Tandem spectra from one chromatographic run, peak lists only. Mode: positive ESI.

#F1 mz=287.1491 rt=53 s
54.0426 61
55.0504 17
69.0549 11
77.0520 11
81.0589 100
82.0667 12
103.0710 12
115.0731 12
169.1079 13
182.1155 11

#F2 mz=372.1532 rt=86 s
55.0381 100
57.0544 46
68.0377 55
72.0600 53
77.0186 46
103.0251 73
120.0495 77
129.0371 48
130.0306 79
167.0168 71

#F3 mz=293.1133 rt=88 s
53.0243 53
55.0035 100
56.0342 30
57.0192 11
58.0494 7
65.0209 11
81.0118 42
82.0126 12
91.0291 9
106.9839 20

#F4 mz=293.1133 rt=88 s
51.0102 13
53.0239 100
55.0037 54
56.0354 47
57.0181 26
77.0187 13
81.0108 73
95.0349 12
136.9884 14
140.0135 14

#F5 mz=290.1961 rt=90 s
53.0277 8
55.0449 78
56.0404 100
57.0429 6
57.0589 6
69.0594 9
74.0097 12
82.0347 8
91.0380 10
118.0424 7

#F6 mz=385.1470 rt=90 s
59.0386 69
69.0567 100
109.0542 36
116.0297 70
129.0465 64
130.0434 37
136.0683 52
146.0516 76
158.0412 40
171.7874 42

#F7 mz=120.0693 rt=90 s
50.0052 28
51.0141 100
55.0445 11
55.9240 15
62.0015 38
62.0619 5
77.0231 45

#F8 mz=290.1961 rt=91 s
55.0082 12
55.0461 60
56.0421 100
57.0234 17
67.0427 33
69.0598 20
74.0494 34
77.0273 18
79.0417 21
91.0404 14

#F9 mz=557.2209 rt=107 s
69.0323 100
69.0676 42
82.9849 63
87.0428 79
101.0583 38
137.1036 83
149.0202 29
197.0712 31
220.0935 45
239.1296 40

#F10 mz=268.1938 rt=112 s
77.0285 69
80.0408 28
91.0437 35
107.0465 21
117.0426 24
118.0510 75
154.0490 17
166.0435 22
167.0536 100
168.0607 83

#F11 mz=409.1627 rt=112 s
59.0422 39
78.0215 32
82.0557 100
107.0585 53
110.0440 33
129.0556 32
156.0577 42
158.0757 35
166.0484 44
261.0939 44

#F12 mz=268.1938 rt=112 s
65.0306 30
66.0368 33
77.0293 46
80.0393 54
91.0428 38
118.0515 56
129.0511 29
166.0486 25
167.0520 100
168.0594 96

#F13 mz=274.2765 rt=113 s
53.0319 40
55.0344 21
55.0475 74
56.0424 100
58.0578 27
65.0307 20
70.0581 54
107.0749 4
128.0474 16

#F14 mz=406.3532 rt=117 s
55.0485 9
57.0627 84
58.0589 13
70.0577 100
71.0577 21
72.0356 14
86.0874 12
93.0424 10
105.0534 13
141.9236 11

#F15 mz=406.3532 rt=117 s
56.0445 30
57.0251 15
57.0627 70
58.0573 24
69.0605 10
70.0565 100
71.0590 29
72.0721 19
88.0655 13
112.0949 8

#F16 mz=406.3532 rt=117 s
55.0480 12
56.0428 6
57.0629 55
58.0580 19
70.0565 100
88.0649 7
100.0634 8
121.0149 3
128.0361 6
132.0908 10

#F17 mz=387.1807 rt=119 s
65.0309 4
70.0571 5
77.0304 53
79.0453 46
80.0506 3
91.0453 7
103.0427 28
104.0428 5
105.0585 100
106.0614 6

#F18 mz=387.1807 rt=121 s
77.0299 46
78.0334 5
79.0460 36
91.0439 5
93.0601 1
103.0423 12
104.0468 3
105.0583 100
106.0598 10
120.0367 1

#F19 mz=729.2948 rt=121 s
69.0251 9
109.0094 9
127.0212 8
195.0407 100
196.0401 8
213.0457 24
281.0651 44
367.0865 19
368.1096 10
701.1467 9

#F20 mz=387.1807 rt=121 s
51.0177 4
65.0316 3
77.0296 54
78.0347 3
79.0459 39
91.0435 4
103.0419 22
104.0460 3
105.0585 100
106.0617 7

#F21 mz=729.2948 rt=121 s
89.0380 19
195.0403 100
196.0417 11
197.0414 10
213.0555 16
281.0650 74
282.0672 26
299.0767 20
368.0952 11
385.0956 10

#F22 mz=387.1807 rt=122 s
51.0180 4
69.0229 8
77.0297 50
78.0329 6
79.0451 53
80.0466 6
91.0432 13
103.0409 20
105.0579 100
106.0614 7

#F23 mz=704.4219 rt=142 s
69.0336 100
128.0325 22
211.0680 11
216.0641 8
241.0410 10
241.1199 15
391.2168 22
432.2484 11
460.2383 10
478.2519 16

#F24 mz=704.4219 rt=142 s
69.0332 100
128.0302 7
154.0809 12
241.0386 10
241.1142 10
324.1505 7
329.2107 7
373.2070 8
391.2183 12
478.2461 8

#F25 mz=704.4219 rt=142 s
69.0338 100
87.0432 17
128.0335 9
241.1201 15
345.2126 6
346.2165 6
355.1976 6
391.2195 21
432.2436 5
478.2470 13

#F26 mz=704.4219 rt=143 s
69.0336 100
128.0324 8
211.0677 15
223.0638 6
241.1155 6
373.2027 5
391.2169 10
430.2223 5
478.2506 5
479.2437 5

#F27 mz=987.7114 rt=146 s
86.0967 100
87.0982 8
154.1569 11
158.1180 9
225.1942 9
264.2303 31
265.2339 10
282.2393 8
292.2267 8
353.2794 10

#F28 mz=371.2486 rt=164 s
157.0883 24
158.0914 6
182.0946 10
184.1119 17
185.1138 4
198.1250 4
325.1667 9
326.1739 5
339.1868 100
340.1894 26

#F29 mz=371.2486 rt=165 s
157.0878 17
158.0935 7
182.0969 5
183.1025 4
184.1118 16
185.1123 4
325.1693 7
339.1855 100
340.1915 39
341.1910 7

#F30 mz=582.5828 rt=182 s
55.0629 19
57.0789 100
58.0824 6
70.0760 52
71.0970 53
85.1166 9
88.0902 48
95.1002 10
102.1068 8
253.8396 7

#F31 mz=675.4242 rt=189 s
65.0369 26
67.0534 24
83.0500 78
106.0703 22
107.0852 19
108.0954 19
108.9892 18
119.0840 100
249.1236 23
263.1290 26

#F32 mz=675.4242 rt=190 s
69.0333 100
84.0319 39
99.0402 26
105.0457 20
107.0875 17
119.0812 19
135.0805 38
142.1198 27
174.1221 34
420.1921 16

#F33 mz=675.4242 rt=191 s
69.0314 100
83.0476 54
118.0764 39
121.0640 57
123.0381 34
142.1197 40
158.0906 31
283.1609 29
387.2751 28
511.1651 29

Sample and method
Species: Antarctic bacteria
MS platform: Agilent QTOF
Preparation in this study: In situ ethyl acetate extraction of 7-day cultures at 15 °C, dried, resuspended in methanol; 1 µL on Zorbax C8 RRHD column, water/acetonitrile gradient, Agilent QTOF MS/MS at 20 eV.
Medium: M2
Treatment: lipopolysaccharide (LPS)
Project: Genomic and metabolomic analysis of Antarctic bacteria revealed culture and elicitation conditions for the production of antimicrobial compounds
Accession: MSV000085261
